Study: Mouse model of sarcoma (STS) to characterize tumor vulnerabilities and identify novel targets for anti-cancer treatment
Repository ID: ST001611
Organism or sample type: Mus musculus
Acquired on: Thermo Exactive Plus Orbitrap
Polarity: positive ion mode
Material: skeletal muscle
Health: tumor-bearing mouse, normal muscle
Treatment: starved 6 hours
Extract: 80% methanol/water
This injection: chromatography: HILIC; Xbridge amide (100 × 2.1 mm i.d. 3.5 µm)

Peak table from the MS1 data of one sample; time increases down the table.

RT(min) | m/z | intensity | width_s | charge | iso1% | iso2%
4.55 | 252.678 | 2.5e4 | 12 | - | - | -
4.55 | 260.928 | 2.1e4 | 23 | - | - | -
4.55 | 428.270 | 2.1e4 | 7 | - | - | -
4.57 | 170.093 | 7.5e4 | 33 | - | - | -
4.57 | 504.349 | 7.0e4 | 11 | 1 | 23 | -
4.57 | 309.211 | 4.6e4 | 6 | - | - | -
4.57 | 81.394 | 4.0e4 | 12 | - | - | -
4.57 | 431.295 | 2.8e4 | 30 | - | - | -
4.57 | 385.358 | 2.7e4 | 10 | - | - | -
4.59 | 123.055 | 1.8e5 | 14 | - | - | -
4.59 | 334.112 | 1.8e5 | 7 | - | - | -
4.59 | 362.759 | 1.7e5 | 8 | 2 | 50 | -
4.59 | 254.259 | 1.2e5 | 7 | - | - | -
4.59 | 858.603 | 3.9e4 | 47 | 1 | 61 | -
4.59 | 383.248 | 3.4e4 | 4 | - | - | -
4.59 | 142.086 | 3.1e4 | 43 | - | - | -
4.59 | 356.210 | 2.9e4 | 7 | - | - | -
4.62 | 126.066 | 1.1e5 | 26 | - | - | -
4.62 | 412.275 | 9.5e4 | 7 | 1 | 29 | -
4.62 | 444.301 | 8.9e4 | 6 | - | - | -
4.62 | 326.378 | 7.1e4 | 15 | 1 | 25 | -
4.62 | 160.133 | 7.0e4 | 22 | - | - | -
4.62 | 126.078 | 4.5e4 | 15 | - | - | -
4.62 | 298.115 | 3.8e4 | 21 | - | - | -
4.62 | 260.200 | 2.9e4 | 17 | - | - | -
4.64 | 87.063 | 1.6e5 | 11 | - | - | -
4.64 | 114.128 | 4.6e4 | 22 | - | - | -
4.64 | 199.633 | 4.4e4 | 7 | - | - | -
4.64 | 84.285 | 4.2e4 | 8 | - | - | -
4.64 | 253.240 | 2.5e4 | 7 | - | - | -
4.67 | 238.228 | 8.3e4 | 7 | - | - | -
4.67 | 127.073 | 7.6e4 | 11 | - | - | -
4.67 | 402.243 | 6.5e4 | 6 | - | - | -
4.67 | 298.194 | 4.8e4 | 6 | - | - | -
4.67 | 89.953 | 4.0e4 | 7 | - | - | -
4.67 | 87.174 | 4.0e4 | 8 | - | - | -
4.67 | 254.118 | 2.6e4 | 24 | - | - | -
4.67 | 282.168 | 2.5e4 | 14 | - | - | -
4.67 | 201.112 | 2.1e4 | 32 | - | - | -
4.69 | 706.538 | 4.6e5 | 42 | 1 | 40 | 10
4.69 | 344.212 | 3.0e5 | 6 | 1 | 24 | -
4.69 | 790.537 | 2.8e5 | 36 | 1 | 45 | -
4.69 | 111.092 | 2.8e5 | 31 | - | - | -
4.69 | 74.097 | 1.9e5 | 21 | - | - | -
4.69 | 293.202 | 4.1e4 | 6 | - | - | -
4.69 | 92.509 | 3.5e4 | 13 | - | - | -
4.71 | 302.306 | 2.0e5 | 13 | 1 | 23 | -
4.71 | 770.568 | 7.6e4 | 39 | 1 | 56 | 19
4.71 | 81.506 | 3.4e4 | 11 | - | - | -
4.71 | 84.396 | 3.1e4 | 9 | - | - | -
4.71 | 323.473 | 2.9e4 | 13 | - | - | -
4.71 | 250.253 | 2.4e4 | 6 | - | - | -
4.74 | 87.061 | 5.8e4 | 6 | - | - | -
4.74 | 157.134 | 3.5e4 | 16 | - | - | -
4.74 | 430.961 | 3.5e4 | 22 | - | - | -
4.76 | 127.073 | 6.4e4 | 11 | - | - | -
4.76 | 252.269 | 2.7e4 | 11 | - | - | -
4.76 | 181.053 | 2.3e4 | 24 | - | - | -
4.78 | 268.239 | 3.0e5 | 6 | 1 | 15 | -
4.78 | 212.212 | 1.4e5 | 6 | - | - | -
4.78 | 233.201 | 7.5e4 | 6 | - | - | -
4.78 | 158.191 | 2.2e4 | 7 | - | - | -
4.81 | 362.759 | 2.4e5 | 9 | 2 | 32 | -
4.81 | 284.295 | 1.9e5 | 9 | 1 | 23 | -
4.81 | 242.175 | 8.4e4 | 9 | 3 | 67 | -
4.81 | 225.208 | 2.3e4 | 6 | - | - | -
4.81 | 230.150 | 2.3e4 | 23 | - | - | -
4.81 | 420.301 | 2.1e4 | 6 | - | - | -
4.83 | 240.150 | 1.5e5 | 6 | 1 | 13 | -
4.83 | 89.954 | 7.1e4 | 7 | - | - | -
4.83 | 230.248 | 3.7e4 | 6 | - | - | -
4.83 | 255.164 | 3.5e4 | 6 | - | - | -
4.83 | 251.126 | 3.0e4 | 9 | - | - | -
4.83 | 377.146 | 3.0e4 | 19 | - | - | -
4.86 | 171.149 | 5.0e5 | 23 | - | - | -
4.86 | 246.109 | 1.8e5 | 7 | - | - | -
4.86 | 272.186 | 1.3e5 | 7 | - | - | -
4.86 | 268.181 | 4.7e4 | 7 | - | - | -
4.86 | 97.040 | 4.3e4 | 112 | - | - | -
4.86 | 84.283 | 3.5e4 | 10 | - | - | -
4.86 | 199.194 | 3.1e4 | 7 | - | - | -
4.86 | 267.218 | 2.5e4 | 6 | - | - | -
4.88 | 183.186 | 3.2e5 | 7 | 1 | 10 | -
4.88 | 89.842 | 1.8e5 | 10 | - | - | -
4.88 | 782.627 | 1.2e5 | 34 | 1 | 45 | -
4.88 | 820.526 | 7.1e4 | 27 | 1 | 47 | -
4.88 | 228.232 | 6.6e4 | 237 | - | - | -
4.88 | 310.155 | 5.9e4 | 7 | - | - | -
4.88 | 782.665 | 5.1e4 | 40 | 1 | 53 | -
4.88 | 413.266 | 3.8e4 | 9 | - | - | -
4.88 | 288.290 | 2.8e4 | 9 | - | - | -
4.88 | 279.093 | 2.5e4 | 9 | - | - | -
4.88 | 435.167 | 2.3e4 | 10 | - | - | -
4.88 | 770.509 | 2.2e4 | 9 | - | - | -
4.90 | 258.170 | 1.2e5 | 26 | - | - | -
4.90 | 301.140 | 9.0e4 | 28 | 1 | 17 | -
4.90 | 211.633 | 6.6e4 | 7 | - | - | -
4.90 | 422.259 | 5.7e4 | 7 | - | - | -
4.90 | 228.098 | 5.5e4 | 27 | - | - | -
4.90 | 210.134 | 3.4e4 | 30 | - | - | -
4.90 | 670.467 | 3.3e4 | 38 | 1 | 51 | -
4.90 | 318.300 | 2.9e4 | 9 | - | - | -
4.90 | 195.186 | 2.3e4 | 7 | - | - | -
4.93 | 114.091 | 2.8e5 | 20 | - | - | -
4.93 | 98.975 | 7.1e4 | 24 | - | - | -
4.93 | 228.113 | 5.0e4 | 6 | - | - | -
4.93 | 144.175 | 3.5e4 | 6 | - | - | -
4.93 | 287.314 | 2.5e4 | 24 | - | - | -
4.95 | 455.189 | 1.1e5 | 20 | 1 | 18 | -
4.95 | 342.264 | 9.2e4 | 13 | 1 | 24 | -
4.95 | 84.508 | 3.6e4 | 10 | - | - | -
4.95 | 213.115 | 2.8e4 | 10 | - | - | -
4.95 | 87.841 | 2.1e4 | 24 | - | - | -
4.97 | 240.207 | 5.3e5 | 7 | 1 | 14 | -
4.97 | 87.063 | 3.7e5 | 28 | - | - | -
4.97 | 181.170 | 2.7e5 | 7 | 1 | 11 | -
4.97 | 184.181 | 2.0e5 | 6 | - | - | -
4.97 | 86.950 | 2.0e5 | 23 | 1 | 5 | -
4.97 | 81.394 | 1.6e5 | 38 | - | - | -
4.97 | 159.095 | 1.5e5 | 7 | - | - | -
4.97 | 87.061 | 9.9e4 | 27 | - | - | -
4.97 | 87.174 | 5.4e4 | 21 | - | - | -
4.97 | 81.506 | 5.3e4 | 11 | - | - | -
4.97 | 195.641 | 4.0e4 | 41 | - | - | -
4.97 | 215.154 | 3.9e4 | 7 | - | - | -
4.97 | 268.145 | 3.2e4 | 6 | - | - | -
4.97 | 199.127 | 2.9e4 | 6 | - | - | -
4.97 | 817.592 | 2.7e4 | 43 | - | - | -
4.97 | 193.170 | 2.1e4 | 6 | - | - | -
5.00 | 84.285 | 5.4e5 | 10 | - | - | -
5.00 | 749.531 | 1.9e5 | 40 | - | - | -
5.00 | 123.055 | 1.7e5 | 53 | - | - | -
5.00 | 282.218 | 1.6e5 | 7 | 1 | 13 | -
5.00 | 286.311 | 1.4e5 | 21 | - | - | -
5.00 | 223.181 | 1.3e5 | 7 | - | - | -
5.00 | 246.098 | 6.0e4 | 7 | - | - | -
5.00 | 131.156 | 4.3e4 | 6 | - | - | -
5.00 | 157.170 | 2.1e4 | 10 | - | - | -
5.02 | 137.046 | 3.1e5 | 7 | - | - | -
5.02 | 302.306 | 3.0e5 | 9 | 1 | 18 | -
5.02 | 387.721 | 2.4e5 | 66 | - | - | -
5.02 | 226.192 | 1.4e5 | 7 | - | - | -
5.02 | 258.149 | 2.8e4 | 10 | - | - | -
5.02 | 846.540 | 2.5e4 | 47 | - | - | -
5.02 | 755.541 | 2.4e4 | 21 | - | - | -
5.02 | 217.107 | 2.3e4 | 105 | - | - | -
5.05 | 86.096 | 4.7e5 | 48 | - | - | -
5.05 | 225.139 | 3.2e5 | 7 | 1 | 18 | -
5.05 | 175.127 | 4.4e4 | 6 | - | - | -
5.05 | 171.161 | 3.7e4 | 6 | - | - | -
5.07 | 300.290 | 1.3e5 | 9 | 1 | 23 | -
5.07 | 773.430 | 3.2e4 | 58 | - | - | -
5.09 | 387.219 | 4.0e5 | 69 | - | - | -
5.09 | 748.527 | 3.6e5 | 40 | - | - | -
5.09 | 89.842 | 2.6e5 | 30 | - | - | -
5.09 | 218.078 | 1.2e5 | 7 | - | - | -
5.09 | 89.954 | 1.1e5 | 34 | - | - | -
5.09 | 740.524 | 8.1e4 | 40 | 1 | 44 | -
5.09 | 735.564 | 7.4e4 | 48 | 1 | 25 | -
5.09 | 767.540 | 5.7e4 | 47 | - | - | -
5.09 | 81.506 | 5.4e4 | 26 | - | - | -
5.09 | 754.537 | 4.2e4 | 44 | - | - | -
5.09 | 392.288 | 3.6e4 | 216 | - | - | -
5.09 | 179.154 | 3.6e4 | 7 | - | - | -
5.09 | 81.393 | 3.0e4 | 37 | - | - | -
5.09 | 782.686 | 2.2e4 | 34 | - | - | -
5.12 | 114.066 | 4.5e5 | 14 | - | - | -
5.12 | 270.124 | 3.1e5 | 9 | 1 | 15 | -
5.12 | 114.091 | 2.7e5 | 7 | - | - | -
5.12 | 84.283 | 2.0e5 | 9 | - | - | -
5.12 | 241.105 | 1.2e5 | 27 | - | - | -
5.12 | 158.165 | 5.9e4 | 7 | - | - | -
5.12 | 264.108 | 2.9e4 | 17 | - | - | -
5.12 | 128.107 | 2.5e4 | 14 | - | - | -
5.14 | 187.108 | 3.4e4 | 14 | - | - | -
5.14 | 97.076 | 2.3e4 | 14 | - | - | -
5.16 | 197.165 | 3.4e5 | 9 | 1 | 12 | 4
5.16 | 227.176 | 9.6e4 | 10 | - | - | -
5.16 | 195.149 | 6.4e4 | 9 | - | - | -
5.16 | 213.172 | 3.0e4 | 9 | - | - | -
5.19 | 468.441 | 1.5e5 | 44 | - | - | -
5.19 | 221.170 | 6.6e4 | 11 | 2 | 32 | -
5.19 | 808.663 | 4.3e4 | 41 | - | - | -
5.19 | 441.332 | 3.9e4 | 11 | 1 | 32 | -
5.19 | 144.150 | 3.1e4 | 6 | - | - | -
5.19 | 206.067 | 2.6e4 | 124 | - | - | -
5.21 | 88.076 | 4.1e5 | 13 | - | - | -
5.26 | 137.042 | 3.5e4 | 21 | - | - | -
5.28 | 86.096 | 4.7e5 | 13 | - | - | -
5.28 | 469.445 | 5.2e4 | 47 | - | - | -
5.28 | 280.155 | 3.6e4 | 24 | - | - | -
5.28 | 316.212 | 3.0e4 | 26 | - | - | -
5.31 | 84.396 | 4.6e5 | 43 | - | - | -
5.31 | 792.589 | 3.9e5 | 72 | 1 | 55 | -
5.31 | 766.534 | 1.1e5 | 90 | - | - | -
5.31 | 169.134 | 6.1e4 | 18 | - | - | -
5.31 | 816.591 | 4.5e4 | 47 | - | - | -
5.31 | 176.143 | 3.4e4 | 14 | - | - | -
5.31 | 200.176 | 3.3e4 | 11 | - | - | -
5.31 | 537.169 | 2.4e4 | 17 | - | - | -
5.31 | 89.730 | 2.2e4 | 9 | - | - | -
5.33 | 111.092 | 3.3e5 | 27 | - | - | -
5.33 | 780.551 | 2.5e5 | 62 | - | - | -
5.33 | 774.543 | 1.3e5 | 46 | 1 | 56 | -
5.33 | 156.150 | 1.1e5 | 11 | - | - | -
5.33 | 821.588 | 9.5e4 | 43 | - | - | -
5.33 | 84.508 | 9.1e4 | 42 | - | - | -
5.33 | 279.159 | 7.4e4 | 218 | - | - | -
5.33 | 189.641 | 5.1e4 | 47 | - | - | -
5.33 | 87.287 | 4.4e4 | 14 | - | - | -
5.33 | 717.526 | 3.4e4 | 37 | 1 | 34 | -
5.33 | 578.039 | 3.4e4 | 45 | 1 | 54 | -
5.38 | 291.070 | 7.4e4 | 26 | - | - | -
5.38 | 138.043 | 6.9e4 | 26 | - | - | -
5.38 | 347.227 | 2.4e4 | 11 | - | - | -
5.40 | 818.605 | 1.5e5 | 55 | - | - | -
5.40 | 781.555 | 1.2e5 | 69 | - | - | -
5.40 | 716.523 | 7.2e4 | 39 | - | - | -
5.40 | 762.581 | 7.0e4 | 43 | - | - | -
5.40 | 758.476 | 3.7e4 | 33 | - | - | -
5.40 | 797.528 | 3.4e4 | 48 | - | - | -
5.40 | 189.892 | 2.2e4 | 42 | - | - | -
5.40 | 434.283 | 2.2e4 | 30 | - | - | -
5.40 | 84.397 | 2.1e4 | 10 | - | - | -
5.43 | 820.584 | 1.7e5 | 46 | - | - | -
5.43 | 87.175 | 1.2e5 | 19 | - | - | -
5.43 | 327.008 | 5.1e4 | 238 | - | - | -
5.45 | 171.149 | 5.0e5 | 7 | - | - | -
5.45 | 84.286 | 3.8e4 | 26 | - | - | -
5.45 | 388.724 | 2.3e4 | 16 | - | - | -
5.47 | 114.066 | 4.0e5 | 26 | - | - | -
5.47 | 114.091 | 2.7e5 | 13 | - | - | -
5.52 | 304.212 | 3.5e5 | 24 | 1 | 17 | -
5.52 | 758.598 | 2.0e5 | 12 | - | - | -
5.52 | 141.139 | 1.4e5 | 9 | 1 | 9 | -
5.52 | 819.609 | 8.2e4 | 43 | - | - | -
5.52 | 144.150 | 3.3e4 | 12 | - | - | -
5.54 | 716.559 | 2.5e4 | 56 | - | - | -
5.57 | 158.100 | 5.1e4 | 13 | - | - | -
5.62 | 170.154 | 2.8e4 | 15 | - | - | -
5.62 | 433.782 | 2.6e4 | 61 | - | - | -
5.62 | 120.966 | 2.1e4 | 31 | - | - | -
5.64 | 171.149 | 5.0e5 | 15 | - | - | -
5.64 | 139.050 | 1.5e5 | 16 | 1 | 7 | -
5.64 | 784.659 | 2.2e4 | 54 | 1 | 60 | -
5.67 | 111.092 | 3.9e5 | 26 | - | - | -
5.67 | 152.057 | 1.7e5 | 23 | 1 | 7 | -
5.67 | 796.525 | 7.0e4 | 61 | - | - | -
5.67 | 742.538 | 6.9e4 | 47 | 1 | 47 | -
5.67 | 87.287 | 6.8e4 | 43 | - | - | -
5.67 | 692.559 | 6.2e4 | 54 | - | - | -
5.67 | 578.374 | 2.5e4 | 43 | - | - | -
5.69 | 766.574 | 3.1e5 | 51 | 1 | 48 | -
5.69 | 750.543 | 2.0e5 | 49 | 1 | 45 | -
5.69 | 87.175 | 1.7e5 | 37 | - | - | -
5.69 | 720.554 | 1.2e5 | 54 | - | - | -
5.69 | 733.611 | 6.9e4 | 55 | - | - | -
5.69 | 284.973 | 6.8e4 | 94 | - | - | -
5.69 | 434.032 | 3.5e4 | 29 | - | - | -
5.69 | 413.266 | 3.0e4 | 94 | 1 | 29 | -
5.69 | 146.118 | 2.4e4 | 29 | - | - | -
5.71 | 724.528 | 2.2e5 | 47 | 1 | 47 | -
5.71 | 300.947 | 3.0e4 | 104 | - | - | -
5.71 | 218.943 | 2.1e4 | 35 | - | - | -
5.74 | 136.062 | 3.6e5 | 32 | - | - | -
5.74 | 693.563 | 2.6e4 | 59 | - | - | -
5.76 | 130.134 | 1.3e5 | 13 | - | - | -
5.79 | 126.066 | 2.1e4 | 31 | - | - | -
5.81 | 266.139 | 4.0e4 | 25 | - | - | -
5.84 | 136.062 | 4.2e5 | 6 | - | - | -
5.84 | 114.066 | 3.6e5 | 6 | - | - | -
5.86 | 111.092 | 3.9e5 | 6 | - | - | -
5.86 | 186.160 | 2.2e4 | 15 | - | - | -
5.89 | 776.558 | 4.6e4 | 63 | 1 | 51 | -
5.91 | 158.118 | 6.1e4 | 27 | - | - | -
5.91 | 85.398 | 3.0e4 | 31 | - | - | -
5.91 | 860.616 | 2.0e4 | 60 | 1 | 54 | -
5.96 | 142.134 | 2.2e5 | 15 | 1 | 8 | -
5.96 | 797.586 | 6.4e4 | 54 | - | - | -
5.96 | 721.557 | 5.9e4 | 52 | - | - | -
5.96 | 160.133 | 4.9e4 | 31 | - | - | -
5.96 | 752.553 | 3.4e4 | 50 | 1 | 37 | -
5.96 | 102.128 | 3.2e4 | 18 | - | - | -
5.98 | 221.170 | 1.1e5 | 21 | 2 | 32 | -
5.98 | 138.055 | 7.6e4 | 28 | - | - | -
5.98 | 441.333 | 2.8e4 | 16 | 1 | 28 | -
5.98 | 129.139 | 2.3e4 | 16 | - | - | -
6.01 | 162.128 | 3.4e4 | 18 | - | - | -
6.06 | 274.165 | 5.1e4 | 28 | - | - | -
6.06 | 700.528 | 4.7e4 | 47 | 1 | 45 | -
6.06 | 131.064 | 4.2e4 | 16 | - | - | -
6.06 | 748.576 | 3.6e4 | 46 | - | - | -
6.06 | 720.582 | 2.0e4 | 45 | - | - | -
6.13 | 186.996 | 4.3e4 | 92 | - | - | -
6.16 | 746.569 | 2.7e5 | 53 | 1 | 44 | -
6.16 | 718.575 | 2.1e5 | 58 | 1 | 49 | -
6.16 | 742.575 | 1.7e5 | 43 | 1 | 43 | -
6.16 | 796.584 | 1.2e5 | 56 | - | - | -
6.16 | 136.940 | 5.4e4 | 34 | - | - | -
6.16 | 822.597 | 4.9e4 | 80 | 1 | 56 | 16
6.16 | 821.625 | 4.5e4 | 47 | - | - | -
6.16 | 726.541 | 4.3e4 | 67 | 1 | 42 | -
6.16 | 88.289 | 2.7e4 | 41 | - | - | -
6.16 | 798.593 | 2.3e4 | 54 | - | - | -
6.18 | 349.082 | 2.0e4 | 31 | - | - | -
6.23 | 268.999 | 7.2e4 | 86 | - | - | -
6.23 | 143.129 | 2.9e4 | 15 | - | - | -
6.26 | 820.621 | 6.7e4 | 49 | - | - | -
6.26 | 200.201 | 2.9e4 | 16 | - | - | -
6.26 | 92.733 | 2.5e4 | 15 | - | - | -
6.28 | 202.969 | 3.4e4 | 70 | - | - | -
6.31 | 104.992 | 9.4e4 | 92 | - | - | -
6.33 | 82.732 | 2.2e4 | 36 | - | - | -
6.36 | 178.134 | 8.1e4 | 13 | 1 | 11 | -
6.36 | 113.054 | 7.7e4 | 23 | - | - | -
6.41 | 171.149 | 4.6e5 | 155 | - | - | -
6.41 | 166.076 | 2.9e4 | 22 | - | - | -
6.41 | 166.093 | 2.8e4 | 11 | - | - | -
6.43 | 111.092 | 5.2e5 | 50 | 1 | 8 | -
6.43 | 487.179 | 1.0e5 | 22 | 1 | 21 | -
6.45 | 123.055 | 1.6e5 | 61 | - | - | -
6.45 | 244.155 | 1.3e5 | 25 | 1 | 13 | -
6.45 | 266.075 | 1.1e5 | 26 | 1 | 8 | -
6.45 | 282.049 | 2.3e4 | 26 | - | - | -
6.48 | 811.604 | 3.5e5 | 55 | 1 | 28 | 7
6.48 | 772.584 | 1.9e5 | 47 | 1 | 53 | 14
6.48 | 184.064 | 7.9e4 | 41 | - | - | -
6.48 | 120.077 | 5.6e4 | 11 | - | - | -
6.48 | 202.170 | 2.5e4 | 13 | - | - | -
6.50 | 792.554 | 4.1e5 | 38 | 1 | 50 | 15
6.50 | 770.604 | 2.6e5 | 40 | 1 | 44 | -
6.50 | 84.509 | 6.3e4 | 11 | - | - | -
6.50 | 81.618 | 3.8e4 | 11 | - | - | -
6.50 | 92.733 | 3.6e4 | 17 | - | - | -
6.50 | 809.650 | 3.5e4 | 51 | - | - | -
6.50 | 85.028 | 2.5e4 | 7 | - | - | -
6.50 | 146.154 | 2.2e4 | 11 | - | - | -
6.50 | 90.066 | 2.2e4 | 33 | - | - | -
6.50 | 788.611 | 2.1e4 | 23 | - | - | -
6.52 | 166.079 | 7.5e4 | 11 | - | - | -
6.52 | 120.076 | 6.2e4 | 8 | - | - | -
6.52 | 147.092 | 5.5e4 | 11 | - | - | -
6.52 | 205.094 | 5.4e4 | 10 | - | - | -
6.52 | 768.553 | 3.7e4 | 43 | 1 | 60 | -
6.55 | 146.060 | 3.4e5 | 34 | 1 | 10 | -
6.55 | 114.091 | 3.1e5 | 83 | 1 | 8 | -
6.55 | 159.092 | 1.3e5 | 20 | 1 | 10 | -
6.55 | 206.095 | 2.3e4 | 11 | - | - | -
6.55 | 172.133 | 2.1e4 | 24 | - | - | -
6.57 | 144.081 | 9.5e4 | 20 | 1 | 17 | -
6.57 | 132.081 | 8.2e4 | 17 | - | - | -
6.57 | 166.094 | 7.3e4 | 21 | - | - | -
6.57 | 524.372 | 4.3e4 | 17 | - | - | -
6.57 | 170.060 | 4.2e4 | 18 | - | - | -
6.57 | 439.183 | 4.2e4 | 14 | - | - | -
6.57 | 120.087 | 4.2e4 | 20 | - | - | -
6.57 | 86.024 | 3.2e4 | 25 | - | - | -
6.59 | 149.060 | 1.5e5 | 25 | - | - | -
6.59 | 235.093 | 9.1e4 | 28 | - | - | -
6.59 | 120.076 | 8.0e4 | 13 | - | - | -
6.59 | 400.172 | 7.8e4 | 15 | 1 | 24 | -
6.59 | 232.166 | 5.5e4 | 7 | - | - | -
6.59 | 837.613 | 5.0e4 | 43 | 1 | 26 | -
6.59 | 217.082 | 3.7e4 | 24 | - | - | -
6.59 | 75.055 | 3.6e4 | 26 | - | - | -
6.59 | 84.285 | 3.5e4 | 6 | - | - | -
6.59 | 178.036 | 3.4e4 | 187 | - | - | -
6.59 | 84.620 | 2.9e4 | 14 | - | - | -
6.59 | 185.140 | 2.6e4 | 12 | - | - | -
6.59 | 79.054 | 2.2e4 | 27 | - | - | -
6.59 | 120.074 | 2.1e4 | 25 | - | - | -
6.61 | 103.050 | 1.8e5 | 26 | - | - | -
6.61 | 131.049 | 1.7e5 | 23 | - | - | -
6.61 | 118.065 | 1.7e5 | 20 | - | - | -
6.61 | 116.118 | 1.0e5 | 11 | - | - | -
6.61 | 127.123 | 9.1e4 | 16 | - | - | -
6.61 | 120.084 | 7.9e4 | 20 | - | - | -
6.61 | 85.028 | 7.5e4 | 8 | - | - | -
6.61 | 130.065 | 5.3e4 | 239 | - | - | -
6.61 | 260.186 | 4.7e4 | 39 | - | - | -
6.61 | 188.081 | 3.3e4 | 8 | - | - | -
6.61 | 119.073 | 2.4e4 | 20 | - | - | -
6.61 | 249.061 | 2.2e4 | 20 | - | - | -
6.61 | 205.107 | 2.2e4 | 21 | - | - | -
6.64 | 91.054 | 1.1e5 | 28 | - | - | -
6.64 | 107.049 | 7.9e4 | 24 | - | - | -
6.64 | 94.065 | 2.4e4 | 43 | - | - | -
6.64 | 206.095 | 2.1e4 | 9 | - | - | -
6.66 | 166.080 | 9.7e4 | 23 | - | - | -
6.66 | 166.081 | 9.7e4 | 14 | - | - | -
6.66 | 232.166 | 9.7e4 | 5 | - | - | -
6.66 | 167.084 | 5.0e4 | 23 | - | - | -
6.68 | 256.097 | 7.8e4 | 22 | 1 | 21 | -
6.68 | 366.187 | 7.5e4 | 11 | - | - | -
6.68 | 120.077 | 6.1e4 | 13 | - | - | -
6.68 | 173.081 | 5.1e4 | 15 | - | - | -
6.68 | 209.092 | 5.1e4 | 17 | - | - | -
6.68 | 93.070 | 4.6e4 | 25 | - | - | -
6.68 | 121.078 | 4.5e4 | 21 | - | - | -
6.68 | 248.078 | 2.3e4 | 17 | - | - | -
